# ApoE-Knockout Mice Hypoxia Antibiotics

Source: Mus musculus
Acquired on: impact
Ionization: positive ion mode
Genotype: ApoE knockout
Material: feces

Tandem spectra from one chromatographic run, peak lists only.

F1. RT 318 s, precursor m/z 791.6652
<mz_values>184.0738 185.0771 407.3271 408.3311 409.3341 425.3382 426.3403</mz_values>
<intensity_values>57 5 100 29 4 81 24</intensity_values>

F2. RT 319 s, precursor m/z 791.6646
<mz_values>184.0740 185.0776 407.3279 408.3305 409.3326 425.3382 426.3414 427.3434 448.3523</mz_values>
<intensity_values>70 6 100 30 4 86 31 5 4</intensity_values>

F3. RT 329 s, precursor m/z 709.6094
<mz_values>137.0581 159.1168 184.0742 197.0817 284.1673 322.1813 323.2523 325.2725 326.2742 349.1894</mz_values>
<intensity_values>9 12 18 10 17 10 19 100 35 10</intensity_values>

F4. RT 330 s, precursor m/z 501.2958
<mz_values>107.0823 135.0766 145.0647 154.0707 184.0751 197.0775 233.1253 373.2159 499.3380 501.2955</mz_values>
<intensity_values>4 4 4 4 4 6 6 4 11 100</intensity_values>

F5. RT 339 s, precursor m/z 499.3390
<mz_values>104.0156 148.0065 174.0905 184.0741 187.0760 225.0868 443.7838 496.0217 496.3632 499.3359</mz_values>
<intensity_values>7 6 7 11 6 6 6 8 8 100</intensity_values>

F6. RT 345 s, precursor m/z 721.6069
<mz_values>184.0750 337.2718 338.2756 339.2787</mz_values>
<intensity_values>32 100 25 4</intensity_values>

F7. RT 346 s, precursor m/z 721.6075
<mz_values>184.0740 337.2716 338.2731 339.2820</mz_values>
<intensity_values>54 100 29 5</intensity_values>

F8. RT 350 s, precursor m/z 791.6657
<mz_values>184.0744 185.0761 407.3281 408.3323 425.3380 426.3397</mz_values>
<intensity_values>100 10 37 15 35 14</intensity_values>

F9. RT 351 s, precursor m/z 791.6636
<mz_values>184.0742 185.0774 407.3278 408.3304 425.3389 426.3411</mz_values>
<intensity_values>100 11 35 10 26 10</intensity_values>

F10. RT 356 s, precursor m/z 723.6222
<mz_values>184.0742 339.2873 340.2896 341.2888</mz_values>
<intensity_values>23 100 22 4</intensity_values>

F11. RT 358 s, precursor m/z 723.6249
<mz_values>184.0745 335.2542 336.2599 339.2863 340.2912</mz_values>
<intensity_values>18 4 5 100 16</intensity_values>

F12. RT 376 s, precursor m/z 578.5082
<mz_values>105.1072 164.9225 178.1207 184.0710 275.1163 282.2852 427.3152 576.2703 576.4930 578.5120</mz_values>
<intensity_values>9 35 8 18 9 12 9 8 23 100</intensity_values>

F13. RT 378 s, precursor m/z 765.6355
<mz_values>97.0653 109.0646 184.0745 381.2163 381.2979 382.2998 385.3469 386.3648 407.3217 425.3325</mz_values>
<intensity_values>4 4 54 4 100 28 26 5 5 5</intensity_values>

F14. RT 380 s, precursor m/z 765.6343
<mz_values>87.0463 124.9991 164.9186 184.0733 185.0767 186.0779 381.2965 382.2969 385.3449 763.6128</mz_values>
<intensity_values>7 7 9 100 8 10 81 14 25 7</intensity_values>

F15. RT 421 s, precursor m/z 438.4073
<mz_values>105.0643 108.0842 124.1049 136.1227 162.1249 218.1591 234.9900 265.1603 436.3027 438.4084</mz_values>
<intensity_values>8 11 7 7 12 7 7 7 7 100</intensity_values>

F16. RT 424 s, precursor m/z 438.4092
<mz_values>150.1316 151.1508 153.1724 215.1839 229.0389 436.3336 436.3924 438.4098</mz_values>
<intensity_values>7 8 8 6 7 9 10 100</intensity_values>

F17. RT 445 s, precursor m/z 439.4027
<mz_values>95.0615 109.1010 110.1080 138.0648 159.1269 175.1511 221.1517 242.9224 437.2484 439.4042</mz_values>
<intensity_values>6 4 5 6 5 5 6 6 7 100</intensity_values>

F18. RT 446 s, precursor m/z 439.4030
<mz_values>163.1258 213.1643 220.1785 264.1917 270.3216 437.2216 439.4044</mz_values>
<intensity_values>5 4 5 5 5 3 100</intensity_values>

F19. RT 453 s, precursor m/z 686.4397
<mz_values>108.0905 115.0791 117.0877 331.2081 389.2496 438.2894 447.2968 505.3365 621.4066 686.4362</mz_values>
<intensity_values>23 24 27 26 27 27 34 18 28 100</intensity_values>

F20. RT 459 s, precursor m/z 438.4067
<mz_values>131.0820 135.0814 138.1398 151.0922 151.1215 162.1279 345.7007 365.1763 395.3348 438.4087</mz_values>
<intensity_values>9 10 8 8 15 9 9 10 10 100</intensity_values>

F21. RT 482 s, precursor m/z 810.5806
<mz_values>146.9827 184.0741 226.9505 266.2818 552.5339 553.5377 626.5797 627.5800 750.5723 751.5723</mz_values>
<intensity_values>18 100 8 9 62 10 18 16 8 12</intensity_values>
